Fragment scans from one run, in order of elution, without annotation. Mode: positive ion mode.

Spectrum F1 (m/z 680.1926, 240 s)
281.081 → 51
284.105 → 40
296.104 → 1000
425.102 → 52
429.134 → 150
457.129 → 129
488.171 → 500
506.182 → 47
617.168 → 81
649.191 → 175
662.224 → 160

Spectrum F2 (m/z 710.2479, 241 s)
58.066 → 40
294.089 → 86
296.103 → 64
310.107 → 48
325.131 → 221
486.157 → 49
504.166 → 112
632.213 → 264
660.208 → 86
678.219 → 1000
710.247 → 58

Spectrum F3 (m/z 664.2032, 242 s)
70.066 → 33
181.050 → 37
263.070 → 66
264.078 → 194
281.081 → 38
284.104 → 32
296.105 → 601
589.141 → 26
601.137 → 207
633.155 → 86
664.203 → 1000

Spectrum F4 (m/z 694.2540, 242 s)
58.066 → 687
281.081 → 47
296.105 → 1000
429.135 → 73
457.130 → 45
502.187 → 85
617.168 → 47
649.193 → 81
676.242 → 40
694.249 → 923

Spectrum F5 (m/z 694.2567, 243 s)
58.066 → 686
296.105 → 1000
429.134 → 75
457.129 → 60
459.144 → 41
502.187 → 98
617.167 → 53
649.194 → 94
694.249 → 940

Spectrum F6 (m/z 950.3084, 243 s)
71.050 → 45
85.029 → 69
296.104 → 331
565.114 → 354
597.139 → 409
642.197 → 1000
804.257 → 144
950.308 → 371

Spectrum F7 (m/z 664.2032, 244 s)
70.066 → 49
263.070 → 94
264.078 → 205
281.080 → 31
296.105 → 718
601.135 → 214
633.165 → 107
664.203 → 1000

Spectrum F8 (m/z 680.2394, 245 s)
281.081 → 61
284.105 → 41
296.105 → 1000
425.102 → 55
429.134 → 114
457.128 → 94
488.171 → 271
649.190 → 64
662.223 → 66
680.235 → 377

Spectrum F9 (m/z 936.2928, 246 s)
85.029 → 44
296.105 → 208
565.113 → 176
597.140 → 195
628.182 → 1000
790.234 → 168

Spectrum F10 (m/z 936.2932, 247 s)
85.029 → 49
296.105 → 210
565.113 → 170
597.140 → 204
628.182 → 1000
790.234 → 175

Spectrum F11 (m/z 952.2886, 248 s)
296.104 → 45
325.132 → 52
471.190 → 149
625.156 → 74
626.166 → 1000
628.182 → 93
644.191 → 61
788.219 → 112
934.278 → 141

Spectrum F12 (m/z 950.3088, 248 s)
296.104 → 72
565.113 → 101
597.139 → 207
642.197 → 700
804.250 → 197
950.308 → 1000

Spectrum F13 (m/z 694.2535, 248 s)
58.066 → 673
281.081 → 51
295.096 → 55
296.105 → 1000
429.135 → 76
457.129 → 52
502.186 → 98
617.166 → 52
649.195 → 82
676.242 → 43
694.250 → 969

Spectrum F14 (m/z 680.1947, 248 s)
264.078 → 49
281.081 → 59
284.105 → 49
296.105 → 1000
397.107 → 57
425.102 → 108
429.134 → 651
457.129 → 177
475.140 → 84
488.171 → 950
506.181 → 86
617.134 → 74
631.182 → 110
634.231 → 199
649.184 → 202
662.224 → 354
671.227 → 66

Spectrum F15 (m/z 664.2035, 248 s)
263.070 → 64
264.078 → 201
281.081 → 44
296.105 → 707
589.131 → 32
601.133 → 183
633.160 → 96
664.203 → 1000

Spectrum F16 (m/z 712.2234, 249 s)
58.066 → 220
281.081 → 43
296.105 → 1000
311.093 → 47
397.106 → 51
425.102 → 70
429.134 → 275
457.129 → 111
488.171 → 186
502.187 → 78
680.212 → 64
712.225 → 499

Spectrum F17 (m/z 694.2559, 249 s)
58.066 → 855
281.081 → 55
295.097 → 74
296.105 → 1000
425.102 → 53
429.134 → 351
457.128 → 75
459.145 → 41
475.142 → 52
502.187 → 181
649.191 → 72
676.239 → 75
694.246 → 937

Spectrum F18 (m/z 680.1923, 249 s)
281.081 → 55
296.104 → 1000
457.128 → 95
488.171 → 281
617.167 → 93
649.193 → 196
662.223 → 96

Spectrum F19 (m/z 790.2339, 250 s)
296.104 → 578
565.113 → 370
582.117 → 62
597.139 → 342
628.181 → 1000

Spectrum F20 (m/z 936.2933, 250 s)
85.029 → 43
296.105 → 233
565.113 → 162
597.140 → 215
628.182 → 1000
790.234 → 168

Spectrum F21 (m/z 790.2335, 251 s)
266.094 → 47
296.105 → 529
565.114 → 345
582.115 → 58
597.140 → 288
628.182 → 1000
790.243 → 60

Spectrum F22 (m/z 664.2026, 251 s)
263.070 → 57
264.078 → 178
268.073 → 48
281.081 → 46
296.105 → 703
601.134 → 210
618.136 → 48
633.158 → 88
664.203 → 1000

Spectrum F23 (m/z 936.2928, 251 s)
85.029 → 86
296.105 → 482
565.113 → 152
597.141 → 243
628.182 → 1000
790.232 → 176
936.298 → 73

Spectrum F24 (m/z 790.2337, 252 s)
266.094 → 49
296.105 → 478
565.114 → 285
582.116 → 54
597.139 → 308
628.182 → 1000
790.234 → 68

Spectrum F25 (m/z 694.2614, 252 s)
58.066 → 702
281.081 → 43
296.105 → 1000
457.129 → 51
502.187 → 79
617.159 → 40
649.192 → 66

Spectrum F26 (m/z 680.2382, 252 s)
264.079 → 52
281.081 → 47
295.097 → 63
296.105 → 1000
425.102 → 45
443.113 → 49
457.129 → 66
475.140 → 43
488.171 → 175
506.181 → 51
662.223 → 103
680.234 → 620

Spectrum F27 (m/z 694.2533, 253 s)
58.066 → 632
281.081 → 44
296.105 → 1000
457.129 → 48
502.187 → 42
617.167 → 59
649.192 → 111
694.250 → 996

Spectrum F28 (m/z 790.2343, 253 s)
266.094 → 59
296.105 → 533
565.114 → 307
582.116 → 69
597.140 → 307
628.182 → 1000
790.236 → 64

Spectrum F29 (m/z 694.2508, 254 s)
58.066 → 570
281.081 → 52
296.105 → 983
425.102 → 41
457.130 → 46
475.141 → 49
502.186 → 62
617.165 → 43
649.189 → 62
676.240 → 53
694.250 → 1000

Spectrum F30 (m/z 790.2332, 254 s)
266.094 → 56
296.105 → 523
565.114 → 355
582.114 → 53
597.140 → 304
628.182 → 1000
790.236 → 67

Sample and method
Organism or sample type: Berberis aquifolium
Acquired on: Orbitrap Fusion
Setting: botanical garden, adult live plants
Material: leaf
Study: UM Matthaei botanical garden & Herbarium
